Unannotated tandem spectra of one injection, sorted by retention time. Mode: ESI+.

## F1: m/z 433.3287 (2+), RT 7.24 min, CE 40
strong (>30%): 433.3283 326.2685 311.2948 81.0706 202.1078 123.1173
medium (5-30%): 84.0815 102.0918 368.3507 69.0930 159.0656 216.1241 99.0447 326.7711 69.0962 90.9688 71.0863 649.8123 119.0371 241.9696 145.0500 161.2328

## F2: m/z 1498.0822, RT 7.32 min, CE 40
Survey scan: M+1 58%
strong (>30%): 184.0730 758.5679
medium (5-30%): 124.9998

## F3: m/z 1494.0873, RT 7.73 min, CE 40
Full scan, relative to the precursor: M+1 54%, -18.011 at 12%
strong (>30%): 184.0730 746.5687
medium (5-30%): 124.9998

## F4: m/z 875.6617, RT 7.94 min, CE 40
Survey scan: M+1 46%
strong (>30%): 102.1280
medium (5-30%): 385.2731 390.2757

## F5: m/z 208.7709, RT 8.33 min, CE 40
strong (>30%): 79.0386 114.1121 105.9863

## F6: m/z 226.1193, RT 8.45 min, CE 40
strong (>30%): 184.0728 226.1195 86.0968
medium (5-30%): 124.9997 112.1166

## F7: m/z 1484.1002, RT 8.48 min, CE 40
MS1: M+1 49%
strong (>30%): 184.0730 734.5689
medium (5-30%): 124.9998

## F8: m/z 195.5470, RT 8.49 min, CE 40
strong (>30%): 89.0601 61.9839

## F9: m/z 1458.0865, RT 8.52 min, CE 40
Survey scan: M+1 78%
strong (>30%): 184.0731 734.5692
medium (5-30%): 124.9999

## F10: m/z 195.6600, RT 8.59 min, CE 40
strong (>30%): 96.5802 136.0753 60.3688 136.4586 77.5566 81.7140 66.5443 110.3714 74.2618

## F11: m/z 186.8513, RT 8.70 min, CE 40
strong (>30%): 88.0218 94.7410 126.9309 66.3295

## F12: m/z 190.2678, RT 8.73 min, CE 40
strong (>30%): 51.3608 178.3286 140.3142 58.6324 109.0049 62.6704 52.8042

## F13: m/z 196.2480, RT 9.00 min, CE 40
strong (>30%): 136.0753 122.0962 178.0893 178.1232

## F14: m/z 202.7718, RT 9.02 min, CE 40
strong (>30%): 56.3393 112.3673 120.6264 68.1844 177.4797 79.3029 59.9507

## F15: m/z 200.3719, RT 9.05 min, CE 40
strong (>30%): 74.0972 94.0050 101.9044 95.9872

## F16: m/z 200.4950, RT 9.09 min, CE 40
strong (>30%): 74.0969 89.9533 75.9891 94.0276

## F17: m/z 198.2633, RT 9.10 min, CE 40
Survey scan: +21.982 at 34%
strong (>30%): 96.5886 123.0802 105.9672 159.7050 100.1117 144.4463 67.5843 170.5260

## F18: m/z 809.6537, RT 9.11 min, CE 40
strong (>30%): 184.0730
medium (5-30%): 86.0970 124.9998 185.0754 98.9847
weak (<5%): 496.1975 329.6586 135.1219

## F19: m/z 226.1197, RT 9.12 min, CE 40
strong (>30%): 184.0735 86.0970 125.9393 158.8782 192.9045

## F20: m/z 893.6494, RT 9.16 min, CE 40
strong (>30%): 102.1281 651.5341

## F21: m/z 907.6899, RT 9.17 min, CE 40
strong (>30%): 116.1435
medium (5-30%): 74.0971
weak (<5%): 651.5327

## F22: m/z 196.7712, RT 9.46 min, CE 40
strong (>30%): 68.3815 153.1384 96.5803 68.3776
medium (5-30%): 143.1186 82.1389 57.1213 62.6207 63.6378

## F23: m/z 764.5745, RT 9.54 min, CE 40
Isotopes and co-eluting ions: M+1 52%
strong (>30%): 102.1280
medium (5-30%): 60.0816

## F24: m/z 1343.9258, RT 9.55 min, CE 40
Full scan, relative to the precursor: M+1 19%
strong (>30%): 663.4531 664.4565 495.2641 327.0768 439.2017 496.2679 607.3911 608.3947 383.1397
medium (5-30%): 440.2065 328.0815 551.3260 384.1413 251.0456 552.3315
weak (<5%): 664.5708

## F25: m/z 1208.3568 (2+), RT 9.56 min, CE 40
strong (>30%): 1208.3536 184.0732
medium (5-30%): 502.3275 506.3587 1066.2085 503.3337 1914.3745
weak (<5%): 1065.7131 907.0799 198.0883 786.5950 906.5909 525.2613 603.5305 2364.3979 1066.7172 1913.3638 185.0753 463.4366 443.2564 364.9816 447.2816

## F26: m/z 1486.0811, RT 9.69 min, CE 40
strong (>30%): 627.5340 577.5182
medium (5-30%): 184.0730 341.3040
weak (<5%): 109.1014 105.0702 718.5651

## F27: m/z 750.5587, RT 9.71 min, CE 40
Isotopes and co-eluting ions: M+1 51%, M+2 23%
strong (>30%): 88.1126

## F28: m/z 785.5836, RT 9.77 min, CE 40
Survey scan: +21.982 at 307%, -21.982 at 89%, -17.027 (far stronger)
strong (>30%): 184.0731
medium (5-30%): 86.0970 124.9998 185.0766 98.9844
weak (<5%): 60.0815

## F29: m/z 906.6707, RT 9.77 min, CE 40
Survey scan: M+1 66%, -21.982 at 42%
strong (>30%): 184.0730
medium (5-30%): 86.0970 125.0000 848.6152
weak (<5%): 98.9846

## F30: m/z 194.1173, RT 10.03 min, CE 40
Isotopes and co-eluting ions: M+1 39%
strong (>30%): 194.1171 135.0439
medium (5-30%): 58.0660 107.0495 152.0701
weak (<5%): 149.0591 176.1069

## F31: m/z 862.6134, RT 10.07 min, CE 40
strong (>30%): 184.0730
medium (5-30%): 86.0970 124.9998
weak (<5%): 60.0816 98.9846

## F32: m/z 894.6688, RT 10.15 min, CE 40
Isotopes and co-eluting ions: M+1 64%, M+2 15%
strong (>30%): 184.0730
medium (5-30%): 86.0969 124.9998 836.6112

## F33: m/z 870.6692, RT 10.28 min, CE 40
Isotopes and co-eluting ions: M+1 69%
strong (>30%): 184.0730
medium (5-30%): 86.0970 124.9999 812.6111

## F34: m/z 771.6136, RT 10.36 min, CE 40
strong (>30%): 184.0730
medium (5-30%): 86.0969 124.9998 630.5525
weak (<5%): 60.0816

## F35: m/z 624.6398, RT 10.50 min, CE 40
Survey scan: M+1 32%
strong (>30%): 88.1126
medium (5-30%): 96.5878
weak (<5%): 282.2794

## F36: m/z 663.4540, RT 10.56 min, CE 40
strong (>30%): 327.0778 551.3284 383.1401 439.2018 607.3895 495.2637 57.0708
medium (5-30%): 251.0469 351.2292 91.0548 95.0862
weak (<5%): 268.2301 369.9261 91.9541 67.0549

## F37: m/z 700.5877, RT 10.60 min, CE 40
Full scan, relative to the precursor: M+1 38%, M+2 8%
strong (>30%): 60.0816
medium (5-30%): 337.2734 358.8125 99.0439

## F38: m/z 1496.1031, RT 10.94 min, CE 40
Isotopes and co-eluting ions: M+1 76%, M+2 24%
strong (>30%): 653.5498
medium (5-30%): 339.2882 313.2732
weak (<5%): 364.2599 794.5673 105.0702

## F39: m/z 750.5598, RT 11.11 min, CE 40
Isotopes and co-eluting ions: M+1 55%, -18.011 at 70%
strong (>30%): 88.1126

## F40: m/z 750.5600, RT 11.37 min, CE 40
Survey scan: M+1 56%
strong (>30%): 88.1125

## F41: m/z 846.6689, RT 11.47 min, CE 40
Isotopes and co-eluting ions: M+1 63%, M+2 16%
strong (>30%): 184.0729 86.0969
medium (5-30%): 124.9997 788.6116
weak (<5%): 60.0816

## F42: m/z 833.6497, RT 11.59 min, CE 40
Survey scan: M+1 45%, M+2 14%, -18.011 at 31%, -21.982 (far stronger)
strong (>30%): 774.5759 86.0969 184.0730 650.5842 833.6451 146.9815
medium (5-30%): 71.0736 124.9999 185.0768 789.6091
weak (<5%): 67.0549 677.3700 531.0390 79.0550

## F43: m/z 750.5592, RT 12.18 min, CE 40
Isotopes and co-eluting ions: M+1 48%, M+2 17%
strong (>30%): 88.1125

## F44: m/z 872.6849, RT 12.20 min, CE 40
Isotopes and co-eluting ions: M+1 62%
strong (>30%): 184.0730
medium (5-30%): 86.0970 124.9998 814.6309

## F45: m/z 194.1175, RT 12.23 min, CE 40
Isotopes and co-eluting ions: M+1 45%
strong (>30%): 194.1171 135.0439
medium (5-30%): 58.0660 107.0492 149.0593 148.1115 152.0704
weak (<5%): 176.1056

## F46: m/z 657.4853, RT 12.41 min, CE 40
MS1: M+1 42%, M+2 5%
strong (>30%): 84.9611

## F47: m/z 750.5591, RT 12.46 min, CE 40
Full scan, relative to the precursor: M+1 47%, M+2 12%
strong (>30%): 88.1125

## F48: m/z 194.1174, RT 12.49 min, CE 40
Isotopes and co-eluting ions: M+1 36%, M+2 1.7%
strong (>30%): 194.1171 135.0439
medium (5-30%): 58.0660 107.0493 148.1111
weak (<5%): 176.1064 134.0962 152.0706

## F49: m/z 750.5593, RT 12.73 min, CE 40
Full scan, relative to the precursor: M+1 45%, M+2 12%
strong (>30%): 88.1125

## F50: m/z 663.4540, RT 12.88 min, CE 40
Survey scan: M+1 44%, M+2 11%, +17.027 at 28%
strong (>30%): 327.0775 551.3275 439.2021 383.1398 607.3901 495.2646 57.0707
medium (5-30%): 663.4547 251.0468 91.0544 233.0354 88.1123 147.1167 295.8123 383.7028 371.2746
weak (<5%): 279.0568 156.1137

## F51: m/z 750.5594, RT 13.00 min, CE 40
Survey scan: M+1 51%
strong (>30%): 88.1126

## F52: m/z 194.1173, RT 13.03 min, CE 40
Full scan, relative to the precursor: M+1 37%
strong (>30%): 194.1172 135.0440
medium (5-30%): 58.0661 107.0495 148.1113 152.0704 176.1068
weak (<5%): 152.1073 81.9645 79.9690

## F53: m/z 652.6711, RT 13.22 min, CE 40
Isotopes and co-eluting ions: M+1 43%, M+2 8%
strong (>30%): 88.1126

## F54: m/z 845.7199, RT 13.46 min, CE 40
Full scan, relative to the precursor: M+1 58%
strong (>30%): 184.0730
medium (5-30%): 86.0970 124.9999
weak (<5%): 60.0816

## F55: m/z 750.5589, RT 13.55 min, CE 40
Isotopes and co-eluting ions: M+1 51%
strong (>30%): 88.1126

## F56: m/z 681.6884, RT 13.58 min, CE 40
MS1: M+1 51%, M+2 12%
strong (>30%): 88.1126
medium (5-30%): 264.2680

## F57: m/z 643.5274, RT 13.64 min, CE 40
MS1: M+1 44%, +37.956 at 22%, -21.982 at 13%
strong (>30%): 643.5200
medium (5-30%): 59.0612 540.1606 279.1758 88.1129 533.8002 67.0553 83.0859 108.9049

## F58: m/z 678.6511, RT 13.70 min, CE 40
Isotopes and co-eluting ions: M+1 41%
strong (>30%): 59.0612
medium (5-30%): 88.1125

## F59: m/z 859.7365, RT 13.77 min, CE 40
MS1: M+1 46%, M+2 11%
strong (>30%): 184.0730
medium (5-30%): 86.0969 124.9998 385.2731 386.2758
weak (<5%): 60.0816

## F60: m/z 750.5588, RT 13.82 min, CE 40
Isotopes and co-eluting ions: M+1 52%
strong (>30%): 88.1126

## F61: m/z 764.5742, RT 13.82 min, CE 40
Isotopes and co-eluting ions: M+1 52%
strong (>30%): 102.1280
medium (5-30%): 60.0816

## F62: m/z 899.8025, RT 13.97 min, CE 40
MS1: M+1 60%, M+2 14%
strong (>30%): 264.2682 102.1280 88.1127 69.9422 826.8141 632.3416 214.1317 349.8413 130.9555

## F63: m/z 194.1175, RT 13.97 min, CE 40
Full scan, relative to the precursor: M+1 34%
strong (>30%): 194.1172 135.0439
medium (5-30%): 176.1071 58.0659 148.1120 107.0494 152.0707 133.0645
weak (<5%): 124.0749 152.1070 176.1418 134.0967

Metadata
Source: Mus musculus
MS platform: Thermo Q Exactive Plus Orbitrap
Study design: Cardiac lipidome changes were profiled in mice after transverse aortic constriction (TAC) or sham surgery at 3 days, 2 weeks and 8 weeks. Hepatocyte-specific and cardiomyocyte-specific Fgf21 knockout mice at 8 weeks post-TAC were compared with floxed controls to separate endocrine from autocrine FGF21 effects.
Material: heart
Method: positive ion mode, reversed phase C18
Time: 2 weeks post-surgery
Genotype: Fgf21 floxed control (wild type)
Treatment: transverse aortic constriction
Data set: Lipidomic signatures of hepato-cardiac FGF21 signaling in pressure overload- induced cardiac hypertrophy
